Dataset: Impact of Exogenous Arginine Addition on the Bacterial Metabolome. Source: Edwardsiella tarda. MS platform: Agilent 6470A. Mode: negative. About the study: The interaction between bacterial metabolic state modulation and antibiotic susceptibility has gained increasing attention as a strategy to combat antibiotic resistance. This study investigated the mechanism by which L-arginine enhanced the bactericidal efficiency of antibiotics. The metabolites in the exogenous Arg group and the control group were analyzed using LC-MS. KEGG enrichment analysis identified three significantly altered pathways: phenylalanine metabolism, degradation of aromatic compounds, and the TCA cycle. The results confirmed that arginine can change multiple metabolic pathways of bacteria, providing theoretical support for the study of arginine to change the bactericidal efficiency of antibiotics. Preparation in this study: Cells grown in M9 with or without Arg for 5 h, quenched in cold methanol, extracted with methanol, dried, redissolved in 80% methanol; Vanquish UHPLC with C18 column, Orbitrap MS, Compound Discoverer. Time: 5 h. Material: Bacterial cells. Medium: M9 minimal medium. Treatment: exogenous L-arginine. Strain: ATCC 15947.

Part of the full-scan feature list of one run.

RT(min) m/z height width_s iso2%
8.71 478.256 1.1e6 6 -
8.71 524.298 7.7e5 5 -
8.71 115.922 7.4e5 4 -
8.71 509.225 6.3e5 6 -
8.71 1060.495 5.2e5 4 -
8.71 336.991 3.8e5 10 -
8.72 580.221 1.2e6 7 -
8.72 115.942 6.8e5 6 -
8.72 494.289 6.0e5 6 -
8.72 492.271 5.7e5 6 -
8.72 1127.478 4.0e5 5 -
8.72 661.472 3.9e5 24 -
8.72 250.152 3.6e5 3 -
8.73 508.267 2.7e6 5 -
8.73 183.004 3.3e5 18 -
8.74 356.186 3.5e5 3 -
8.75 358.994 3.6e5 32 -
8.75 423.007 3.3e5 16 -
8.76 569.335 1.1e6 5 -
8.77 306.919 5.8e5 17 -
8.77 275.168 5.4e5 9 -
8.77 479.241 4.4e5 8 -
8.78 113.813 3.6e5 8 -
8.79 113.810 9.5e5 6 -
8.79 591.216 6.5e5 5 -
8.79 374.906 4.1e5 18 -
8.81 112.962 5.8e5 12 -
8.81 476.277 5.5e5 5 -
8.82 536.262 8.3e5 6 -
8.82 753.208 4.7e5 6 -
8.83 617.232 2.1e6 6 -
8.83 120.317 1.8e6 4 -
8.83 685.220 1.1e6 5 -
8.83 455.260 9.8e5 4 -
8.83 120.565 8.5e5 6 -
8.83 450.279 7.2e5 5 -
8.83 249.153 5.4e5 16 -
8.83 585.330 5.3e5 4 -
8.83 145.922 4.1e5 21 -
8.83 190.928 3.4e5 17 -
8.83 569.273 3.3e5 6 -
8.84 481.460 1.3e6 5 -
8.84 522.282 5.3e5 4 -
8.84 421.225 5.0e5 5 -
8.84 484.435 5.0e5 8 -
8.84 478.111 4.9e5 5 -
8.84 650.867 4.1e5 15 -
8.84 239.059 3.3e5 17 -
8.85 317.951 6.5e5 18 -
8.85 558.281 5.9e5 6 -
8.85 362.941 5.5e5 17 -
8.85 449.191 3.7e5 7 -
8.86 694.319 7.9e5 6 -
8.86 113.006 6.1e5 7 -
8.87 294.953 8.5e5 15 -
8.88 146.996 3.5e5 16 -
8.89 160.975 1.3e6 17 -
8.89 452.241 1.1e6 7 -
8.89 115.923 5.5e5 6 -
8.89 130.947 3.9e5 5 -
8.90 157.010 5.4e5 16 -
8.91 596.320 2.5e6 5 11
8.91 520.267 8.1e5 6 -
8.91 506.249 7.4e5 4 -
8.92 158.977 2.4e6 16 -
8.92 226.965 1.8e6 16 -
8.92 392.878 8.9e5 3 -
8.92 397.584 8.4e5 3 -
8.92 509.252 7.8e5 4 -
8.92 580.326 5.2e5 4 -
8.92 724.873 4.4e5 17 -
8.92 308.997 3.8e5 17 -
8.93 112.988 6.7e5 16 -
8.93 453.180 4.5e5 6 -
8.93 525.178 4.0e5 6 -
8.94 152.995 1.9e6 8 -
8.94 185.021 1.3e6 5 -
8.94 593.165 6.7e5 6 -
8.94 791.450 4.1e5 4 -
8.94 115.924 3.9e5 10 -
8.94 495.145 3.6e5 6 -
8.95 599.183 2.3e6 6 -
8.95 478.257 1.2e6 7 -
8.95 475.207 1.2e6 6 -
8.95 480.196 4.3e5 5 -
8.95 813.432 4.2e5 4 -
8.95 167.010 3.6e5 6 -
8.95 735.159 3.4e5 6 -
8.95 659.466 3.0e6 72 -
8.95 129.974 2.1e6 19 -
8.95 673.481 9.9e5 54 -
8.95 667.171 8.1e5 6 -
8.95 521.299 7.4e5 4 -
8.95 614.330 6.8e5 6 -
8.95 536.298 6.3e5 6 -
8.95 112.989 4.9e5 15 -
8.95 577.189 4.5e5 6 -
8.95 580.288 4.1e5 9 -
8.95 116.952 3.4e5 12 -
8.96 466.256 1.9e6 5 -
